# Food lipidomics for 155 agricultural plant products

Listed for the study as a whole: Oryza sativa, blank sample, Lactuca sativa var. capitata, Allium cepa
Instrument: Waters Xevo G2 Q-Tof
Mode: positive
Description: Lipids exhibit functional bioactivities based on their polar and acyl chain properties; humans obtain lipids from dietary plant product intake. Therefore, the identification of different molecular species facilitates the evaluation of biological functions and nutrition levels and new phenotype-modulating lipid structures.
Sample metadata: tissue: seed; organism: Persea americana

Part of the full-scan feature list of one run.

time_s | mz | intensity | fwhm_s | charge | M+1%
23 | 446.311 | 3.8e2 | 3 | - | -
23 | 251.164 | 3.5e2 | 4 | - | -
24 | 866.181 | 7.6e2 | 2 | - | -
24 | 335.259 | 4.8e2 | 3 | - | -
24 | 267.236 | 3.8e2 | 3 | - | -
24 | 289.214 | 9.1e2 | 2 | - | -
24 | 227.172 | 8.4e2 | 1 | - | -
24 | 233.079 | 7.5e2 | 1 | - | -
24 | 292.087 | 5.0e2 | 2 | - | -
24 | 353.264 | 3.6e2 | 4 | - | -
24 | 171.153 | 7.2e2 | 8 | - | -
24 | 181.125 | 5.2e2 | 2 | - | -
24 | 317.247 | 4.7e2 | 2 | - | -
24 | 385.265 | 4.7e2 | 2 | - | -
24 | 1155.270 | 4.5e2 | 1 | - | -
24 | 205.143 | 3.8e2 | 3 | - | -
24 | 265.217 | 8.7e2 | 3 | - | -
24 | 182.986 | 5.6e2 | 2 | - | -
24 | 409.251 | 4.9e2 | 2 | - | -
24 | 290.223 | 4.7e2 | 2 | - | -
24 | 1153.257 | 4.0e2 | 4 | 1 | 40
25 | 283.227 | 4.8e2 | 3 | - | -
25 | 333.251 | 4.5e2 | 2 | - | -
25 | 510.309 | 3.8e2 | 3 | - | -
25 | 395.284 | 3.4e2 | 2 | - | -
25 | 233.153 | 9.2e2 | 1 | 1 | 15
25 | 279.193 | 8.2e2 | 1 | - | -
25 | 171.143 | 7.7e2 | 3 | - | -
25 | 149.934 | 6.2e2 | 12 | - | -
25 | 369.183 | 5.9e2 | 1 | - | -
25 | 866.212 | 5.0e2 | 2 | - | -
25 | 289.218 | 9.7e2 | 3 | - | -
25 | 170.131 | 8.8e2 | 6 | - | -
25 | 235.172 | 8.5e2 | 4 | - | -
25 | 190.959 | 7.6e2 | 8 | - | -
25 | 229.195 | 5.4e2 | 3 | - | -
25 | 449.243 | 3.9e2 | 1 | - | -
26 | 226.179 | 7.6e2 | 2 | - | -
26 | 155.974 | 4.4e2 | 3 | - | -
26 | 407.247 | 3.5e2 | 4 | - | -
26 | 291.231 | 6.2e2 | 4 | - | -
26 | 291.083 | 6.2e2 | 2 | - | -
26 | 177.055 | 5.3e2 | 2 | - | -
26 | 171.149 | 8.1e2 | 9 | - | -
26 | 188.958 | 8.5e2 | 5 | - | -
26 | 446.322 | 4.3e2 | 2 | - | -
26 | 291.238 | 3.7e2 | 2 | - | -
27 | 865.181 | 6.6e2 | 2 | - | -
27 | 133.099 | 6.0e2 | 2 | - | -
27 | 195.145 | 5.2e2 | 2 | - | -
27 | 233.157 | 4.5e2 | 2 | - | -
28 | 365.226 | 8.2e2 | 4 | - | -
28 | 317.248 | 5.7e2 | 2 | - | -
28 | 291.231 | 5.3e2 | 1 | - | -
28 | 267.229 | 5.3e2 | 2 | - | -
28 | 195.140 | 6.6e2 | 3 | - | -
28 | 189.161 | 4.6e2 | 3 | - | -
28 | 237.185 | 3.7e2 | 3 | - | -
28 | 279.197 | 3.7e2 | 4 | - | -
28 | 228.197 | 3.6e2 | 3 | - | -
29 | 325.238 | 1.4e3 | 1 | - | -
29 | 353.271 | 5.9e2 | 3 | - | -
29 | 144.983 | 5.6e2 | 7 | - | -
29 | 333.243 | 4.7e2 | 2 | - | -
29 | 255.160 | 3.8e2 | 2 | - | -
29 | 265.220 | 1.1e3 | 2 | - | -
29 | 188.962 | 6.1e2 | 2 | - | -
29 | 177.056 | 4.7e2 | 5 | - | -
30 | 197.003 | 7.7e2 | 6 | - | -
30 | 291.234 | 8.3e2 | 2 | - | -
30 | 361.190 | 4.6e2 | 2 | - | -
30 | 351.250 | 3.8e2 | 2 | - | -
30 | 343.250 | 7.0e2 | 2 | - | -
30 | 579.148 | 6.6e2 | 6 | - | -
30 | 293.242 | 4.2e2 | 3 | - | -
30 | 411.265 | 3.8e2 | 1 | - | -
30 | 149.932 | 9.3e2 | 9 | - | -
30 | 308.235 | 7.5e2 | 2 | - | -
30 | 369.262 | 3.8e2 | 4 | - | -
31 | 385.255 | 7.8e2 | 2 | - | -
31 | 349.239 | 7.0e2 | 3 | - | -
31 | 291.230 | 7.7e2 | 2 | - | -
31 | 255.153 | 6.0e2 | 2 | - | -
31 | 283.227 | 5.5e2 | 2 | - | -
31 | 229.193 | 7.9e2 | 6 | - | -
31 | 170.135 | 3.3e2 | 2 | - | -
31 | 171.145 | 8.0e2 | 3 | - | -
31 | 317.172 | 6.7e2 | 3 | - | -
31 | 245.192 | 5.5e2 | 3 | - | -
32 | 309.245 | 4.2e2 | 2 | - | -
32 | 285.245 | 3.9e2 | 2 | - | -
32 | 237.186 | 3.7e2 | 1 | - | -
32 | 430.305 | 3.7e2 | 2 | - | -
32 | 303.193 | 7.6e2 | 2 | - | -
32 | 308.229 | 7.3e2 | 4 | - | -
32 | 149.930 | 6.6e2 | 4 | - | -
32 | 250.213 | 3.9e2 | 3 | - | -
32 | 247.206 | 1.0e3 | 3 | - | -
32 | 265.216 | 6.0e2 | 3 | - | -
32 | 291.232 | 5.8e2 | 2 | - | -
32 | 361.196 | 3.9e2 | 1 | - | -
32 | 331.222 | 3.9e2 | 1 | - | -
32 | 368.251 | 8.3e2 | 9 | - | -
32 | 190.958 | 6.9e2 | 2 | - | -
32 | 326.246 | 4.7e2 | 2 | - | -
32 | 255.160 | 3.6e2 | 3 | - | -
32 | 335.262 | 3.3e2 | 1 | - | -
33 | 325.235 | 1.8e3 | 9 | - | -
33 | 353.267 | 8.5e2 | 5 | 1 | 29
33 | 265.211 | 6.9e2 | 2 | - | -
33 | 407.240 | 6.0e2 | 2 | - | -
33 | 231.214 | 3.7e2 | 2 | - | -
33 | 149.133 | 3.3e2 | 3 | - | -
33 | 331.234 | 3.4e2 | 3 | - | -
34 | 173.155 | 9.6e2 | 1 | - | -
34 | 306.213 | 3.6e2 | 4 | - | -
34 | 245.189 | 8.4e2 | 2 | - | -
34 | 303.198 | 6.1e2 | 5 | - | -
34 | 323.221 | 9.3e2 | 6 | - | -
34 | 267.230 | 6.2e2 | 2 | - | -
34 | 251.204 | 4.4e2 | 3 | - | -
34 | 444.324 | 4.1e2 | 1 | - | -
34 | 107.086 | 3.8e2 | 1 | - | -
34 | 407.243 | 5.7e2 | 2 | - | -
34 | 135.119 | 5.2e2 | 2 | - | -
34 | 317.176 | 4.8e2 | 3 | - | -
35 | 385.253 | 8.3e2 | 3 | - | -
35 | 327.257 | 6.4e2 | 3 | - | -
35 | 279.204 | 5.8e2 | 2 | - | -
35 | 204.140 | 4.9e2 | 3 | - | -
35 | 393.261 | 4.3e2 | 2 | - | -
35 | 297.208 | 3.3e2 | 3 | - | -
35 | 261.187 | 1.7e3 | 6 | - | -
35 | 386.263 | 3.5e2 | 3 | - | -
35 | 237.186 | 3.4e2 | 2 | - | -
35 | 265.215 | 7.4e2 | 4 | - | -
36 | 207.155 | 5.0e2 | 2 | - | -
36 | 416.301 | 4.2e2 | 3 | - | -
36 | 323.217 | 1.3e3 | 3 | 1 | 27
36 | 171.151 | 8.3e2 | 11 | - | -
36 | 331.215 | 6.6e2 | 2 | - | -
36 | 182.984 | 6.5e2 | 4 | - | -
36 | 155.974 | 4.9e2 | 5 | - | -
36 | 322.208 | 3.9e2 | 1 | - | -
36 | 317.248 | 3.2e2 | 2 | - | -
36 | 349.236 | 7.6e2 | 3 | - | -
36 | 385.263 | 6.8e2 | 4 | - | -
36 | 335.258 | 6.1e2 | 4 | - | -
36 | 416.295 | 5.4e2 | 2 | - | -
36 | 316.241 | 3.8e2 | 3 | - | -
36 | 427.268 | 3.8e2 | 2 | - | -
37 | 188.959 | 1.1e3 | 6 | - | -
37 | 247.207 | 1.1e3 | 4 | - | -
37 | 190.958 | 8.4e2 | 12 | - | -
37 | 285.237 | 4.4e2 | 2 | - | -
37 | 249.222 | 1.1e3 | 2 | - | -
37 | 197.003 | 7.1e2 | 6 | 1 | 17
37 | 243.176 | 5.1e2 | 2 | - | -
37 | 219.177 | 5.0e2 | 1 | - | -
37 | 433.249 | 4.0e2 | 3 | - | -
37 | 326.240 | 3.8e2 | 6 | - | -
37 | 275.199 | 3.4e2 | 4 | - | -
37 | 277.181 | 1.1e3 | 1 | - | -
37 | 407.234 | 6.4e2 | 2 | - | -
37 | 144.983 | 6.1e2 | 3 | - | -
37 | 248.209 | 4.7e2 | 1 | - | -
37 | 337.208 | 4.4e2 | 2 | - | -
37 | 306.214 | 3.5e2 | 1 | - | -
37 | 308.228 | 8.2e2 | 4 | - | -
37 | 317.242 | 4.0e2 | 3 | - | -
37 | 237.181 | 3.5e2 | 1 | - | -
38 | 329.268 | 1.4e3 | 3 | 1 | 18
38 | 309.243 | 7.7e2 | 3 | - | -
38 | 397.216 | 4.1e2 | 4 | - | -
38 | 243.179 | 3.9e2 | 1 | - | -
38 | 249.217 | 1.5e3 | 3 | - | -
38 | 365.230 | 5.6e2 | 2 | - | -
38 | 353.267 | 5.0e2 | 3 | - | -
38 | 267.232 | 4.3e2 | 3 | - | -
38 | 193.125 | 3.4e2 | 2 | - | -
38 | 225.199 | 6.4e2 | 5 | - | -
38 | 333.248 | 3.8e2 | 4 | - | -
38 | 121.103 | 3.7e2 | 1 | - | -
38 | 415.252 | 3.4e2 | 2 | - | -
38 | 275.190 | 3.4e2 | 1 | - | -
39 | 365.226 | 8.0e2 | 2 | - | -
39 | 407.243 | 5.2e2 | 2 | - | -
39 | 313.217 | 4.9e2 | 3 | - | -
39 | 133.104 | 3.8e2 | 4 | - | -
39 | 308.232 | 9.6e2 | 7 | - | -
39 | 331.225 | 6.5e2 | 4 | - | -
39 | 373.301 | 4.8e2 | 2 | - | -
39 | 395.272 | 3.9e2 | 2 | - | -
39 | 310.252 | 3.3e2 | 3 | - | -
39 | 369.266 | 5.9e2 | 2 | - | -
39 | 312.254 | 5.8e2 | 2 | - | -
40 | 312.269 | 4.5e2 | 3 | - | -
40 | 443.292 | 3.6e2 | 2 | - | -
40 | 321.207 | 5.8e2 | 3 | - | -
40 | 407.235 | 4.6e2 | 2 | - | -
